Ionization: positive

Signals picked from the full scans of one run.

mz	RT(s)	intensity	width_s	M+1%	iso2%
429.318	426	1.4e4	3	21	-
407.335	426	6.4e3	3	-	-
424.363	427	7.8e3	3	23	-
239.966	427	4.5e3	13	26	-
399.324	427	2.9e3	2	-	-
238.943	427	2.2e3	33	-	-
398.761	427	4.3e3	68	-	-
788.614	427	3.7e3	8	-	-
385.291	427	8.4e3	3	-	-
184.003	427	5.3e3	13	-	-
363.311	427	5.2e3	3	26	-
280.263	427	3.2e3	3	-	-
257.939	427	2.4e3	28	-	-
341.267	428	8.0e3	3	18	-
272.933	428	2.9e3	6	-	-
490.330	428	2.2e3	3	-	-
441.296	428	2.2e3	3	-	-
530.321	428	5.3e3	3	23	-
538.342	428	2.7e3	8	-	-
160.988	428	1.9e3	8	-	-
297.239	428	4.6e3	4	20	-
273.646	428	3.3e3	4	-	-
367.322	428	2.0e3	4	-	-
421.232	428	1.9e3	11	-	-
220.026	428	1.9e3	3	-	-
143.998	429	8.4e3	4	-	-
572.368	429	1.2e4	3	24	-
294.670	429	1.0e4	3	35	-
82.014	429	2.2e3	7	-	-
236.073	429	1.9e3	5	-	-
239.969	429	4.8e3	2	-	-
133.063	429	3.8e3	137	-	-
634.339	429	2.5e3	4	42	-
450.315	430	5.5e3	1	22	-
232.890	430	3.7e3	26	-	-
410.761	430	2.1e3	46	31	-
713.444	430	2.0e3	12	-	-
272.936	430	2.6e3	2	-	-
359.241	430	2.6e3	43	-	-
275.912	430	1.9e3	22	-	-
341.305	431	2.4e3	11	-	-
266.935	431	2.4e3	19	-	-
82.018	431	2.1e3	5	-	-
225.911	431	6.9e3	65	14	-
504.344	431	2.6e3	5	-	-
412.777	432	4.1e3	62	-	-
124.958	433	3.1e3	41	-	-
341.179	433	1.5e4	3	18	-
359.150	433	4.8e3	2	19	-
409.165	433	1.9e3	3	-	-
526.313	433	5.0e3	9	27	-
325.198	433	2.7e3	3	-	-
285.221	433	2.5e3	3	-	-
746.571	433	2.1e3	13	-	-
252.643	434	1.3e4	3	25	-
735.415	434	8.9e3	3	38	-
461.234	434	5.3e3	3	23	-
300.290	434	3.4e3	3	-	-
744.578	434	3.0e3	13	-	-
751.398	434	2.7e3	2	-	-
384.310	434	1.9e3	2	-	-
504.278	434	1.2e4	3	21	-
294.314	434	5.3e3	4	25	-
522.248	434	4.3e3	3	32	46
484.251	434	2.8e3	3	36	-
751.405	434	2.6e3	4	-	-
534.302	434	2.2e3	2	48	-
572.261	434	1.9e3	3	-	-
604.436	434	2.0e3	6	-	-
744.591	435	3.4e3	4	-	-
508.376	435	1.1e4	3	26	-
733.404	435	7.5e3	3	38	-
790.552	435	3.1e3	22	-	-
189.113	435	2.0e3	47	-	-
530.358	435	1.9e3	3	31	-
82.014	435	1.9e3	11	-	-
510.392	435	1.1e4	4	24	-
733.397	435	6.5e3	3	44	-
282.903	436	1.9e3	12	-	-
374.302	436	5.5e3	4	22	-
766.534	436	2.9e3	12	-	-
388.392	436	7.2e3	3	25	-
272.936	436	2.2e3	6	-	-
445.119	436	2.2e3	3	-	-
236.073	436	2.1e3	3	-	-
282.281	437	2.3e3	3	-	-
279.096	437	1.2e4	3	-	-
258.133	437	2.5e3	8	-	-
730.540	437	4.6e3	7	-	-
229.142	437	4.4e3	3	-	-
744.578	437	3.5e3	2	-	-
354.287	437	3.3e3	8	-	-
317.182	437	3.2e3	2	-	-
785.590	437	2.7e3	5	-	-
279.233	438	5.2e3	3	-	-
384.310	438	2.1e3	3	-	-
812.614	438	2.1e3	3	-	-
456.404	438	1.1e4	3	26	8
118.123	438	1.1e4	4	-	-
560.419	438	2.1e3	3	-	-
